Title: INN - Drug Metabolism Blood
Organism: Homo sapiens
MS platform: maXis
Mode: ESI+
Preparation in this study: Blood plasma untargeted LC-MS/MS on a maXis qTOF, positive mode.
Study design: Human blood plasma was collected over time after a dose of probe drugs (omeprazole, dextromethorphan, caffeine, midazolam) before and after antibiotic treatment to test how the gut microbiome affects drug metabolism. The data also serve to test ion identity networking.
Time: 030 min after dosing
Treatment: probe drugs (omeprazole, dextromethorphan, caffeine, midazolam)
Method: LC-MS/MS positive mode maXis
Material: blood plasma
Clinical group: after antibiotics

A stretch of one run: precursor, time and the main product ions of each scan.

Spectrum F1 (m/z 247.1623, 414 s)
M/Z: 80.9456 107.0578 124.0852 148.0859 165.1108 207.1423 208.1439 232.8550 238.2814 247.1603
Abund: 5 6 100 7 9 5 7 5 8 12

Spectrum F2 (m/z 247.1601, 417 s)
M/Z: 80.9470 124.0864 125.0901 135.9711 148.0881 149.0899 165.1140 199.9948 206.1389
Abund: 12 100 15 4 7 6 11 6 9

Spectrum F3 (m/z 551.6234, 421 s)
M/Z: 80.9454 136.0534 149.9534 158.9576 180.1004 184.9748 198.8615 383.0110 403.1671 549.3483
Abund: 100 91 75 79 83 67 81 75 63 63

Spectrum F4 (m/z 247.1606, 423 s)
M/Z: 80.9471 124.0861 125.0875 165.1133 189.1117 214.8713
Abund: 12 100 11 9 5 4

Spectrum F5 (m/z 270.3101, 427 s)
M/Z: 80.9511 82.9483 158.9911 160.9809 187.2192 202.0159 222.9141 232.9786 253.1362 270.3131
Abund: 9 7 9 7 10 6 5 5 7 100

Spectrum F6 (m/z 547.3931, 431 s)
M/Z: 90.9763 140.8968 212.0224 218.8406 224.9627 305.1343 306.1402 340.9517 415.2174 437.2025
Abund: 31 28 28 26 37 100 33 30 28 33

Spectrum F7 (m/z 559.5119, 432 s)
M/Z: 107.9693 138.9099 192.1069 196.8626 206.8974 216.9219 230.2150 254.8236 383.0043 559.5175
Abund: 7 7 6 13 14 16 8 8 8 100

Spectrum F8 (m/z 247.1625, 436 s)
M/Z: 80.9473 124.0852 125.0891 150.9521 163.9504 165.1120 182.9798 189.1154 205.1239
Abund: 4 100 14 6 4 9 5 6 4

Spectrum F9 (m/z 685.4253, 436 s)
M/Z: 196.8672 198.8625 226.9579 248.9173 255.8889 256.8105 381.1034 477.7116 683.4723 685.4314
Abund: 11 12 9 10 10 19 9 9 10 100

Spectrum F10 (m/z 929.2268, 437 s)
M/Z: 216.9211 371.1009 372.1049 373.0917 405.0105 430.0880 445.1172 595.5022 823.9940 929.2272
Abund: 10 14 11 10 11 14 10 10 13 100

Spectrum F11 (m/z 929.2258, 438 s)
M/Z: 148.9783 239.1002 341.0135 355.0648 371.1053 431.0805 446.1244 646.7294 912.8962 929.2252
Abund: 6 9 7 9 12 9 9 6 5 100

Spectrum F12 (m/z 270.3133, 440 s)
M/Z: 86.1009 90.0622 186.2182 210.9901 254.2121 270.3116
Abund: 6 8 12 5 10 100

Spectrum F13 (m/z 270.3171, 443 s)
M/Z: 124.0840 133.9840 186.2202 187.2238 189.9969 209.2402 211.0509 223.9913 254.1293
Abund: 30 32 100 22 30 35 40 22 38

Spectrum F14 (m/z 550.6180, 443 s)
M/Z: 80.9461 134.9865 158.9629 163.0733 206.0445 226.9541 242.8365 299.3492 355.8650 360.9662
Abund: 94 52 70 54 52 83 48 100 58 51

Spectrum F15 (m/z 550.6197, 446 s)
M/Z: 190.9624 216.9194 226.9472 254.8119 298.3424 299.3474 353.8376 354.8857 381.8607 547.4147
Abund: 19 51 27 21 100 23 20 24 20 22

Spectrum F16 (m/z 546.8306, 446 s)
M/Z: 173.0223 216.9194 218.9207 226.9490 277.9074 298.3392 299.3461 373.2432 474.2708 502.0426
Abund: 46 100 48 81 42 49 75 47 42 42

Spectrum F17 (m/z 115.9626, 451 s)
M/Z: 75.9220 83.9292 92.9468 103.9321 115.9631
Abund: 18 10 12 10 100

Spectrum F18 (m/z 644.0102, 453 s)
M/Z: 99.1159 124.1103 158.0126 206.8839 375.0085 489.3175 574.8704 582.0789 607.3842 644.0095
Abund: 12 11 8 7 7 7 7 9 10 100
